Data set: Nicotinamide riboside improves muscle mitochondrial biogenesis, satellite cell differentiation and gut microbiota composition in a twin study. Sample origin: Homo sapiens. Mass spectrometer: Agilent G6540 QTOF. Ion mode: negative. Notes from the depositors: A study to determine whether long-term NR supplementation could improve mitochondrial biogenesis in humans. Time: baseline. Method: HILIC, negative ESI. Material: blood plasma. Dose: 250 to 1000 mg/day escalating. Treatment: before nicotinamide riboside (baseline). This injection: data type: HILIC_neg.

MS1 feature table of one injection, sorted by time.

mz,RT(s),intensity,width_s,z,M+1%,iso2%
523.001,529,8.9e2,10,-,-,-
420.996,529,8.8e2,21,-,-,-
376.993,529,8.5e2,4,-,-,-
294.982,529,9.3e2,6,-,-,-
350.991,530,1.0e3,13,-,-,-
438.996,530,8.8e2,14,-,-,-
318.985,530,8.5e2,3,-,-,-
588.989,531,8.8e2,13,-,-,-
326.989,532,9.9e2,10,-,-,-
643.001,532,9.2e2,12,-,-,-
456.998,533,9.5e2,6,-,-,-
709.005,533,8.6e2,6,-,-,-
484.998,533,8.4e2,15,-,-,-
441.000,533,1.1e3,6,-,-,-
490.995,533,9.1e2,10,-,-,-
406.996,533,8.7e2,15,-,-,-
306.995,533,8.7e2,7,-,-,-
338.991,534,1.0e3,5,-,-,-
268.991,534,9.5e2,7,-,-,-
226.994,534,8.7e2,25,-,-,-
318.990,535,1.0e3,5,-,-,-
274.994,535,1.0e3,17,-,-,-
452.996,536,1.0e3,36,-,-,-
356.993,536,9.0e2,12,-,-,-
500.988,538,8.5e2,5,-,-,-
250.995,538,8.4e2,7,-,-,-
549.000,539,8.6e2,49,-,-,-
240.991,540,9.9e2,4,-,-,-
547.002,541,8.8e2,16,-,-,-
464.998,541,8.8e2,26,-,-,-
528.996,541,8.7e2,24,-,-,-
426.989,541,8.6e2,28,-,-,-
524.997,542,1.2e3,3,-,-,-
348.991,542,9.2e2,5,-,-,-
244.985,542,9.1e2,7,-,-,-
408.995,543,1.1e3,55,-,-,-
416.995,543,8.5e2,15,-,-,-
470.994,543,8.3e2,21,-,-,-
505.002,543,9.3e2,39,-,-,-
390.996,544,9.6e2,12,-,-,-
308.999,544,1.2e3,69,-,-,-
400.991,544,1.1e3,9,-,-,-
418.995,545,1.1e3,8,-,-,-
434.995,545,8.6e2,17,-,-,-
564.999,546,1.1e3,12,-,-,-
503.000,546,9.1e2,15,-,-,-
581.002,546,9.0e2,10,-,-,-
358.995,547,1.2e3,66,-,-,-
318.983,547,8.9e2,5,-,-,-
374.992,549,1.0e3,5,-,-,-
436.998,549,1.0e3,13,-,-,-
294.985,549,9.0e2,14,-,-,-
418.990,550,9.2e2,10,-,-,-
376.989,551,9.3e2,32,-,-,-
388.994,551,9.0e2,16,-,-,-
226.994,552,1.1e3,14,-,-,-
244.988,552,1.1e3,13,-,-,-
338.993,552,1.1e3,6,-,-,-
372.991,552,9.5e2,12,-,-,-
566.998,552,9.2e2,18,-,-,-
616.999,553,9.0e2,26,-,-,-
659.000,553,8.3e2,21,-,-,-
522.998,553,8.3e2,24,-,-,-
452.995,554,1.0e3,17,-,-,-
466.992,554,8.5e2,20,-,-,-
280.990,555,8.9e2,6,-,-,-
306.999,555,1.0e3,40,-,-,-
552.999,555,9.0e2,11,-,-,-
368.992,555,8.9e2,7,-,-,-
455.000,556,1.0e3,15,-,-,-
356.995,557,1.3e3,15,-,-,-
278.991,557,9.1e2,12,-,-,-
456.990,557,8.8e2,13,-,-,-
390.997,558,1.2e3,31,-,-,-
324.992,558,1.0e3,41,-,-,-
372.996,558,9.3e2,5,-,-,-
524.994,558,8.9e2,12,-,-,-
710.998,558,8.4e2,17,-,-,-
605.002,558,9.4e2,13,-,-,-
500.991,558,9.1e2,7,-,-,-
350.989,558,8.9e2,11,-,-,-
334.993,558,8.6e2,13,-,-,-
314.990,559,9.9e2,9,-,-,-
450.991,559,8.9e2,9,-,-,-
484.990,560,9.7e2,9,-,-,-
340.999,560,9.1e2,23,-,-,-
396.995,560,8.7e2,44,-,-,-
218.989,560,1.2e3,52,-,-,-
386.991,560,9.5e2,21,-,-,-
404.999,561,1.0e3,7,-,-,-
480.997,561,9.0e2,30,-,-,-
584.997,562,8.8e2,32,-,-,-
408.990,562,9.0e2,7,-,-,-
721.004,562,8.7e2,9,-,-,-
356.994,563,1.1e3,20,-,-,-
102.976,563,9.9e2,4,-,-,-
318.985,565,1.1e3,20,-,-,-
566.999,566,8.4e2,20,-,-,-
408.994,567,1.1e3,6,-,-,-
296.995,567,8.7e2,9,-,-,-
546.998,569,9.6e2,11,-,-,-
259.000,569,9.4e2,29,-,-,-
338.996,569,8.7e2,9,-,-,-
440.996,569,1.0e3,37,-,-,-
400.993,569,9.6e2,37,-,-,-
386.995,569,8.9e2,14,-,-,-
340.993,570,9.4e2,3,-,-,-
454.996,571,9.4e2,7,-,-,-
376.989,571,8.7e2,8,-,-,-
418.994,571,9.6e2,13,-,-,-
346.996,571,9.1e2,11,-,-,-
336.994,572,1.0e3,9,-,-,-
512.999,572,1.0e3,45,-,-,-
684.998,572,8.7e2,22,-,-,-
326.988,573,1.3e3,5,-,-,-
616.996,573,8.4e2,10,-,-,-
309.001,573,8.6e2,5,-,-,-
326.991,574,1.3e3,68,-,-,-
488.998,574,8.9e2,14,-,-,-
244.988,574,1.1e3,15,-,-,-
119.036,576,1.0e3,12,-,-,-
534.998,577,9.2e2,45,-,-,-
226.996,579,1.0e3,6,-,-,-
588.998,579,8.6e2,15,-,-,-
450.994,579,8.5e2,2,-,-,-
472.995,579,8.4e2,6,-,-,-
388.998,580,9.4e2,20,-,-,-
482.993,580,8.3e2,3,-,-,-
300.992,581,9.7e2,56,-,-,-
338.997,581,8.8e2,6,-,-,-
502.991,581,9.9e2,3,-,-,-
544.996,581,8.8e2,22,-,-,-
555.003,581,8.7e2,6,-,-,-
406.995,582,9.0e2,45,-,-,-
434.992,582,9.0e2,18,-,-,-
408.991,583,1.1e3,22,-,-,-
508.995,583,9.1e2,33,-,-,-
430.992,583,8.7e2,17,-,-,-
875.010,583,8.3e2,13,-,-,-
737.006,584,8.8e2,14,-,-,-
558.995,584,8.5e2,26,-,-,-
438.998,584,8.4e2,13,-,-,-
505.003,584,8.9e2,22,-,-,-
292.987,585,8.6e2,9,-,-,-
432.996,586,9.3e2,37,-,-,-
545.001,586,8.7e2,19,-,-,-
412.992,587,9.1e2,12,-,-,-
374.989,587,1.3e3,10,-,-,-
350.994,587,9.9e2,12,-,-,-
456.995,587,8.7e2,9,-,-,-
633.008,587,8.4e2,8,-,-,-
338.991,588,9.2e2,7,-,-,-
324.991,588,9.2e2,10,-,-,-
418.991,588,8.9e2,15,-,-,-
314.988,588,8.9e2,9,-,-,-
450.990,588,8.6e2,9,-,-,-
400.990,588,9.4e2,9,-,-,-
440.994,588,8.8e2,10,-,-,-
601.001,589,9.4e2,12,-,-,-
649.006,589,9.0e2,12,-,-,-
308.994,590,8.7e2,11,-,-,-
226.994,590,1.0e3,16,-,-,-
256.987,590,8.8e2,7,-,-,-
417.001,591,1.3e3,10,-,-,-
440.997,591,9.7e2,21,-,-,-
386.990,592,9.1e2,13,-,-,-
368.993,592,1.0e3,26,-,-,-
560.991,592,9.2e2,11,-,-,-
540.993,593,8.9e2,48,-,-,-
614.997,593,8.3e2,4,-,-,-
344.992,593,8.7e2,17,-,-,-
268.987,594,1.1e3,26,-,-,-
504.998,595,9.0e2,12,-,-,-
402.993,595,8.5e2,12,-,-,-
522.998,595,9.8e2,33,-,-,-
426.986,596,8.6e2,6,-,-,-
314.988,596,8.4e2,10,-,-,-
438.994,596,1.0e3,6,-,-,-
428.996,596,8.6e2,18,-,-,-
456.999,598,8.4e2,24,-,-,-
452.995,599,1.1e3,33,-,-,-
600.996,599,8.7e2,14,-,-,-
374.988,600,9.2e2,11,-,-,-
586.998,600,8.6e2,7,-,-,-
308.998,601,1.2e3,37,-,-,-
376.993,601,8.9e2,15,-,-,-
396.994,601,8.7e2,21,-,-,-
671.005,601,8.4e2,9,-,-,-
356.995,602,1.1e3,35,-,-,-
324.990,602,1.1e3,18,-,-,-
498.993,602,8.4e2,12,-,-,-
259.001,603,8.5e2,13,-,-,-
705.007,603,8.4e2,13,-,-,-
406.992,604,8.8e2,23,-,-,-
567.001,604,8.5e2,13,-,-,-
256.987,604,9.7e2,8,-,-,-
372.992,606,9.7e2,9,-,-,-
180.990,606,1.1e3,4,-,-,-
338.993,606,8.6e2,6,-,-,-
518.994,606,8.5e2,19,-,-,-
358.995,607,1.2e3,28,-,-,-
350.998,607,8.5e2,7,-,-,-
314.991,607,9.8e2,17,-,-,-
476.996,609,8.7e2,16,-,-,-
550.996,609,8.6e2,29,-,-,-
424.990,609,9.6e2,11,-,-,-
721.010,609,8.3e2,10,-,-,-
294.985,610,1.3e3,18,-,-,-
392.993,610,9.0e2,21,-,-,-
342.989,610,8.7e2,9,-,-,-
530.997,610,1.0e3,13,-,-,-
368.989,612,9.3e2,10,-,-,-
462.996,612,9.1e2,20,-,-,-
473.000,612,8.7e2,10,-,-,-
356.989,613,8.7e2,5,-,-,-
408.993,615,1.0e3,17,-,-,-
454.993,615,9.4e2,9,-,-,-
344.990,615,8.6e2,9,-,-,-
438.996,615,8.4e2,9,-,-,-
418.992,617,9.7e2,11,-,-,-
230.989,617,1.0e3,8,-,-,-
350.991,618,1.1e3,12,-,-,-
274.995,618,8.6e2,11,-,-,-
777.003,618,9.5e2,16,-,-,-
406.998,619,1.0e3,12,-,-,-
600.998,619,9.2e2,5,-,-,-
520.998,619,8.8e2,24,-,-,-
568.994,619,8.6e2,17,-,-,-
300.994,620,8.7e2,14,-,-,-
356.997,620,9.7e2,7,-,-,-
396.995,620,9.6e2,7,-,-,-
376.989,620,9.2e2,10,-,-,-
432.994,621,8.7e2,7,-,-,-
318.988,621,1.2e3,13,-,-,-
472.993,621,9.0e2,6,-,-,-
466.995,621,8.9e2,14,-,-,-
352.997,621,8.5e2,4,-,-,-
294.988,622,1.2e3,17,-,-,-
336.988,622,9.6e2,4,-,-,-
226.994,622,8.6e2,6,-,-,-
594.996,623,8.4e2,35,-,-,-
240.992,623,8.3e2,17,-,-,-
430.996,623,1.0e3,13,-,-,-
516.997,623,8.7e2,7,-,-,-
484.996,624,1.0e3,9,-,-,-
344.989,624,9.5e2,7,-,-,-
610.996,624,8.4e2,12,-,-,-
408.990,625,8.9e2,10,-,-,-
715.002,625,8.7e2,19,-,-,-
392.994,625,8.5e2,9,-,-,-
350.992,625,9.1e2,10,-,-,-
482.990,626,9.8e2,7,-,-,-
336.993,626,9.6e2,5,-,-,-
566.999,626,9.3e2,18,-,-,-
710.995,626,8.6e2,6,-,-,-
532.995,626,8.5e2,11,-,-,-
368.990,626,8.8e2,9,-,-,-
733.006,628,9.4e2,4,-,-,-
338.994,628,1.1e3,21,-,-,-
346.993,628,8.8e2,10,-,-,-
649.003,628,8.6e2,21,-,-,-
256.987,629,9.2e2,5,-,-,-
522.991,630,9.7e2,4,-,-,-
544.991,630,9.2e2,12,-,-,-
360.995,630,9.1e2,5,-,-,-
595.008,630,8.8e2,4,-,-,-
350.994,630,8.8e2,15,-,-,-
154.974,631,1.0e3,13,-,-,-
452.996,631,9.4e2,23,-,-,-
394.984,631,8.8e2,6,-,-,-
599.000,631,8.4e2,16,-,-,-
230.987,631,9.4e2,2,-,-,-
292.987,632,9.0e2,14,-,-,-
226.995,632,8.5e2,11,-,-,-
464.998,632,8.4e2,27,-,-,-
394.993,632,9.3e2,4,-,-,-
336.993,632,8.4e2,6,-,-,-
356.996,633,1.1e3,9,-,-,-
344.984,634,9.9e2,21,-,-,-
322.995,635,9.3e2,14,-,-,-
489.001,636,8.5e2,19,-,-,-
638.996,636,8.5e2,15,-,-,-
719.000,636,8.3e2,53,-,-,-
180.974,636,1.2e3,26,-,-,-
430.994,636,9.3e2,4,-,-,-
468.995,636,8.7e2,9,-,-,-
342.988,636,8.5e2,3,-,-,-
422.998,637,9.6e2,31,-,-,-
376.994,637,9.3e2,14,-,-,-
555.004,637,8.7e2,7,-,-,-
596.997,637,8.5e2,14,-,-,-
294.984,637,1.2e3,16,-,-,-
456.991,637,1.2e3,9,-,-,-
496.995,637,1.0e3,5,-,-,-
426.991,637,1.0e3,23,-,-,-
418.987,637,1.0e3,6,-,-,-
388.995,637,9.3e2,13,-,-,-
416.996,639,9.6e2,44,-,-,-
412.994,639,8.9e2,4,-,-,-
432.991,639,8.4e2,4,-,-,-
398.995,639,8.4e2,7,-,-,-
102.976,640,1.3e3,29,-,-,-
400.992,640,8.9e2,6,-,-,-
894.955,641,8.6e2,4,-,-,-
470.989,642,9.7e2,9,-,-,-
226.994,642,8.6e2,8,-,-,-
408.992,645,1.1e3,16,-,-,-
368.986,645,9.3e2,10,-,-,-
324.990,645,1.1e3,6,-,-,-
350.990,645,9.4e2,4,-,-,-
436.999,647,8.4e2,18,-,-,-
300.990,647,9.5e2,8,-,-,-
585.001,647,8.7e2,13,-,-,-
394.989,647,8.6e2,6,-,-,-
450.994,648,1.1e3,19,-,-,-
350.996,648,1.0e3,7,-,-,-
302.989,648,9.1e2,9,-,-,-
525.001,649,9.4e2,10,-,-,-
426.990,649,9.3e2,3,-,-,-
410.999,649,8.7e2,6,-,-,-
556.997,650,8.6e2,32,-,-,-
400.999,650,1.1e3,9,-,-,-
506.991,650,8.6e2,18,-,-,-
563.002,651,1.0e3,5,-,-,-
577.000,651,9.9e2,7,-,-,-
602.994,651,9.9e2,10,-,-,-
521.003,651,8.7e2,5,-,-,-
384.992,651,1.1e3,9,-,-,-
370.995,651,9.9e2,7,-,-,-
286.993,651,9.1e2,6,-,-,-
468.996,652,1.2e3,13,-,-,-
454.997,652,1.1e3,5,-,-,-
549.003,652,8.5e2,4,-,-,-
342.992,652,8.4e2,6,-,-,-
372.995,653,1.3e3,20,-,-,-
438.999,653,9.6e2,5,-,-,-
424.990,653,9.5e2,7,-,-,-
642.993,653,9.0e2,8,-,-,-
496.995,653,8.5e2,4,-,-,-
356.993,653,1.1e3,21,-,-,-
484.996,653,1.1e3,9,-,-,-
324.991,653,1.1e3,6,-,-,-
242.990,653,9.6e2,9,-,-,-
492.995,653,9.0e2,12,-,-,-
643.001,653,8.4e2,22,-,-,-
338.991,654,9.4e2,6,-,-,-
745.003,654,8.9e2,9,-,-,-
360.995,654,8.5e2,11,-,-,-
585.001,654,9.9e2,11,-,-,-
412.996,654,9.3e2,5,-,-,-
289.009,654,9.0e2,7,-,-,-
855.004,654,8.7e2,23,-,-,-
994.943,654,8.3e2,10,-,-,-
436.997,655,1.0e3,11,-,-,-
622.997,655,9.9e2,12,-,-,-
544.997,655,9.4e2,8,-,-,-
650.997,655,8.6e2,2,-,-,-
511.002,656,9.7e2,5,-,-,-
579.004,656,9.7e2,10,-,-,-
603.001,656,9.6e2,7,-,-,-
499.001,656,9.5e2,9,-,-,-
422.998,656,8.7e2,15,-,-,-
547.003,656,8.6e2,10,-,-,-
610.995,656,8.6e2,10,-,-,-
454.993,656,9.8e2,5,-,-,-
474.999,656,9.2e2,13,-,-,-
532.996,656,9.2e2,17,-,-,-
450.991,657,1.3e3,7,-,-,-
624.998,657,1.2e3,15,-,-,-
494.994,657,9.9e2,13,-,-,-
410.988,657,9.4e2,15,-,-,-
873.014,657,8.8e2,12,-,-,-
552.997,658,1.2e3,19,-,-,-
463.000,658,9.6e2,6,-,-,-
695.009,658,9.1e2,7,-,-,-
384.998,658,1.2e3,6,-,-,-
554.995,658,1.1e3,15,-,-,-
691.005,658,9.5e2,15,-,-,-
556.989,658,9.5e2,7,-,-,-
785.008,658,9.4e2,9,-,-,-
721.005,658,8.9e2,9,-,-,-
746.997,658,8.8e2,22,-,-,-
348.993,658,8.7e2,9,-,-,-
699.004,658,8.4e2,17,-,-,-
242.986,658,8.4e2,12,-,-,-
424.991,658,8.4e2,4,-,-,-
604.994,659,1.3e3,12,-,-,-
527.000,659,1.0e3,12,-,-,-
833.002,659,9.2e2,16,-,-,-
352.990,659,8.5e2,5,-,-,-
504.997,659,1.1e3,25,-,-,-
438.998,659,1.1e3,4,-,-,-
414.997,659,1.0e3,17,-,-,-
478.994,659,1.0e3,5,-,-,-
542.999,659,9.8e2,7,-,-,-
709.001,659,9.4e2,6,-,-,-
707.008,659,9.3e2,5,-,-,-
917.009,659,8.4e2,31,-,-,-
628.996,660,1.2e3,17,-,-,-
763.002,660,1.1e3,12,-,-,-
